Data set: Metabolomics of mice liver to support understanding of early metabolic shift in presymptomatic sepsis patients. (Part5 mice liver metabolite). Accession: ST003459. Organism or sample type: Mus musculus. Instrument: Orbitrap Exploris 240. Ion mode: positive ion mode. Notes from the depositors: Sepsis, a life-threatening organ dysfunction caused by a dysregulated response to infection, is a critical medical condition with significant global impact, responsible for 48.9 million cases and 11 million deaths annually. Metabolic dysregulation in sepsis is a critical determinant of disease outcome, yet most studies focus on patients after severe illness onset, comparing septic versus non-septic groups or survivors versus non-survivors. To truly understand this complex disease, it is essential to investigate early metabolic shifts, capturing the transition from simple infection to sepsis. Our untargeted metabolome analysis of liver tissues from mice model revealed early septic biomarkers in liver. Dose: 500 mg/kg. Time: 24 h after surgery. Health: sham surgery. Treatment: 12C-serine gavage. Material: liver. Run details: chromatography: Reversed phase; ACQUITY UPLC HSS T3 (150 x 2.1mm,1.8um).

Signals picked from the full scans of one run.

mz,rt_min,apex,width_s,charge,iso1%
399.359,10.96,4.4e5,5,1,31
584.437,10.97,2.2e5,7,1,34
776.572,10.97,2.2e5,5,-,-
529.332,10.98,8.6e5,5,2,61
485.811,11.01,1.6e6,3,-,-
503.822,11.01,7.6e5,3,-,-
471.796,11.01,4.1e5,5,-,-
732.547,11.01,3.5e5,5,1,48
507.794,11.01,3.5e5,5,-,-
521.773,11.01,3.0e5,4,-,-
507.319,11.03,6.1e5,6,2,77
584.473,11.03,2.1e5,5,-,-
688.521,11.04,4.8e5,5,1,43
255.232,11.04,4.1e5,6,-,-
294.920,11.04,3.0e5,5,-,-
540.411,11.04,2.5e5,5,-,-
253.214,11.05,6.7e5,5,1,17
644.494,11.06,6.7e5,5,1,36
496.384,11.06,2.0e5,8,-,-
485.306,11.07,3.4e5,6,-,-
952.578,11.07,2.0e5,6,1,74
600.468,11.09,8.0e5,5,1,30
496.340,11.09,4.3e5,5,1,27
908.552,11.10,3.1e5,6,1,61
71.086,11.12,2.8e5,19,-,-
556.442,11.13,1.0e6,5,1,31
413.266,11.14,1.1e6,12,1,25
864.525,11.14,3.9e5,5,1,56
429.240,11.14,2.0e5,11,-,-
512.416,11.15,1.1e6,5,1,33
628.463,11.16,2.4e5,6,-,-
468.389,11.18,1.3e6,5,1,30
292.285,11.18,3.4e5,5,-,-
275.258,11.19,2.1e6,5,1,18
820.499,11.19,4.3e5,5,1,52
297.241,11.19,1.9e5,6,-,-
654.332,11.20,1.6e6,5,1,37
424.363,11.20,1.3e6,5,1,33
637.305,11.20,2.4e5,5,1,40
659.287,11.21,3.1e5,5,-,-
380.337,11.22,9.6e5,5,1,24
336.311,11.22,6.8e5,5,1,20
363.311,11.22,6.7e5,5,1,27
776.473,11.22,4.1e5,6,1,49
319.284,11.24,1.1e6,5,1,20
698.264,11.26,9.3e5,92,1,31
732.447,11.26,3.4e5,7,1,56
269.248,11.28,3.8e5,7,-,-
688.421,11.31,2.9e5,6,1,57
280.263,11.32,2.0e5,6,-,-
644.394,11.33,2.4e5,5,1,61
600.368,11.33,1.9e5,6,-,-
87.082,11.36,5.2e5,3,-,-
746.563,11.40,3.3e5,9,1,51
677.335,11.41,1.4e6,110,-,-
682.290,11.42,2.0e6,98,1,32
289.274,11.43,1.9e5,52,-,-
702.537,11.44,4.2e5,8,1,40
658.510,11.48,6.4e5,8,1,35
660.308,11.49,8.7e5,99,1,32
678.338,11.49,4.7e5,90,-,-
703.575,11.50,1.9e5,57,-,-
614.484,11.52,8.3e5,8,1,35
553.407,11.52,4.9e5,24,1,34
570.458,11.54,9.1e5,8,1,33
548.452,11.54,2.2e5,27,-,-
526.431,11.59,8.8e5,9,1,34
522.355,11.60,2.9e5,7,1,37
482.405,11.62,7.9e5,9,1,28
438.379,11.64,5.9e5,9,-,-
255.232,11.65,4.2e5,7,-,-
272.258,11.65,1.9e5,7,-,-
371.363,11.66,2.6e5,7,-,-
315.253,11.69,4.5e5,6,1,24
746.563,11.72,2.6e5,7,1,43
340.358,11.72,2.0e5,27,-,-
485.811,11.74,1.1e6,3,-,-
503.822,11.74,5.2e5,3,-,-
371.316,11.75,1.1e6,12,1,26
554.176,11.76,5.6e5,5,1,43
371.101,11.76,3.7e5,6,1,30
702.536,11.76,3.7e5,7,-,-
393.298,11.77,2.5e5,12,1,26
658.510,11.81,5.6e5,7,-,-
369.384,11.81,2.4e5,7,-,-
614.484,11.84,6.6e5,8,1,39
430.389,11.85,7.3e5,6,1,29
427.378,11.85,2.3e5,38,-,-
570.458,11.88,7.6e5,8,1,36
526.431,11.90,8.9e5,8,1,30
686.505,11.90,2.0e5,9,1,42
482.405,11.94,7.9e5,9,1,25
377.229,11.94,2.3e5,5,-,-
294.920,11.96,1.2e6,3,-,-
507.793,11.96,1.1e6,3,-,-
521.772,11.96,9.4e5,3,-,-
642.479,11.96,2.8e5,9,-,-
332.251,11.96,2.3e5,8,-,-
300.290,11.99,4.0e5,6,1,19
388.394,11.99,2.7e5,7,-,-
394.353,12.01,2.9e5,11,-,-
469.800,12.02,1.8e6,4,-,-
507.793,12.02,1.2e6,3,-,-
521.773,12.02,1.0e6,4,-,-
481.818,12.02,9.5e5,3,-,-
308.900,12.02,4.6e5,3,-,-
598.452,12.02,3.0e5,9,1,41
294.920,12.12,1.4e6,3,-,-
507.794,12.12,1.2e6,4,-,-
521.773,12.12,9.8e5,5,-,-
481.818,12.12,6.6e5,3,-,-
554.428,12.12,2.9e5,9,1,35
149.961,12.12,2.2e5,9,-,-
510.400,12.16,3.2e5,9,-,-
278.245,12.19,8.8e5,5,1,16
658.510,12.19,2.2e5,7,1,37
344.316,12.22,2.2e5,6,-,-
614.484,12.23,2.4e5,8,-,-
466.374,12.24,1.9e5,9,-,-
570.458,12.29,2.8e5,7,1,27
526.431,12.33,3.1e5,7,1,31
479.371,12.34,3.4e5,34,1,34
482.405,12.39,2.7e5,9,1,40
598.453,12.39,2.3e5,8,1,47
438.379,12.40,2.8e5,8,-,-
439.379,12.41,2.2e5,26,1,26
353.266,12.42,1.4e6,7,1,20
313.274,12.42,5.9e5,7,1,17
331.284,12.42,5.7e5,8,1,22
385.379,12.42,1.9e5,7,-,-
289.274,12.43,2.6e5,12,-,-
394.353,12.43,2.0e5,9,-,-
333.300,12.45,2.5e5,15,-,-
427.303,12.45,1.9e5,9,-,-
554.428,12.46,2.4e5,7,1,31
348.275,12.49,2.1e5,7,-,-
510.400,12.53,2.2e5,8,1,29
672.526,12.66,2.2e5,12,1,35
87.082,12.67,4.9e5,3,-,-
628.499,12.71,3.2e5,12,-,-
584.473,12.79,3.8e5,13,-,-
540.447,12.83,4.5e5,12,1,29
496.421,12.87,4.4e5,13,1,36
87.083,12.90,6.1e5,3,-,-
87.085,12.90,1.9e5,7,-,-
452.395,12.92,3.3e5,12,1,30
282.279,12.93,1.2e6,6,1,18
304.261,12.93,3.4e5,6,-,-
369.240,13.02,1.9e6,7,1,24
683.543,13.02,9.0e5,5,1,39
239.237,13.02,5.3e5,7,1,16
362.326,13.02,4.5e5,6,1,27
374.307,13.02,3.7e5,6,-,-
379.263,13.02,2.2e5,7,-,-
806.569,13.03,3.3e5,75,1,66
388.323,13.03,1.9e5,7,-,-
453.785,13.17,1.8e6,5,-,-
507.793,13.17,1.1e6,3,-,-
294.920,13.17,1.1e6,3,-,-
521.772,13.17,8.9e5,3,-,-
481.817,13.17,7.2e5,3,-,-
719.703,13.17,2.0e5,3,-,-
87.083,13.20,5.0e5,3,-,-
584.473,13.28,2.7e5,9,-,-
540.447,13.31,2.6e5,11,1,33
346.274,13.40,6.7e5,6,1,23
496.421,13.42,2.7e5,11,1,35
452.394,13.45,2.1e5,12,1,34
427.391,13.53,2.0e5,6,-,-
485.811,13.75,1.5e6,3,-,-
503.822,13.75,8.3e5,3,-,-
471.796,13.75,4.5e5,4,-,-
294.920,13.75,3.6e5,3,-,-
507.793,13.75,3.4e5,3,-,-
521.772,13.75,3.2e5,6,-,-
470.812,13.75,3.0e5,6,-,-
485.811,13.79,1.0e6,3,-,-
503.822,13.79,5.5e5,3,-,-
471.796,13.79,3.4e5,3,-,-
507.793,13.79,3.1e5,3,-,-
366.373,13.81,2.6e5,28,-,-
584.473,13.86,2.6e5,6,1,36
540.447,13.91,2.8e5,7,1,41
496.421,13.98,3.0e5,8,1,32
452.395,14.04,2.9e5,7,1,36
303.289,14.08,2.5e5,7,-,-
408.368,14.09,2.3e5,9,-,-
670.233,14.12,2.5e5,46,-,-
87.084,14.21,2.1e5,20,-,-
654.259,14.22,5.7e5,44,1,28
649.303,14.30,3.2e5,43,-,-
632.277,14.30,2.4e5,45,-,-
412.378,14.85,2.6e5,9,-,-
163.977,14.91,1.8e6,3,-,-
485.811,14.91,9.2e5,3,-,-
294.920,14.91,9.0e5,3,-,-
149.961,14.91,4.1e5,3,-,-
503.822,14.91,4.1e5,3,-,-
470.812,14.91,3.3e5,3,-,-
181.987,14.91,2.4e5,3,-,-
628.195,14.93,2.8e5,7,-,-
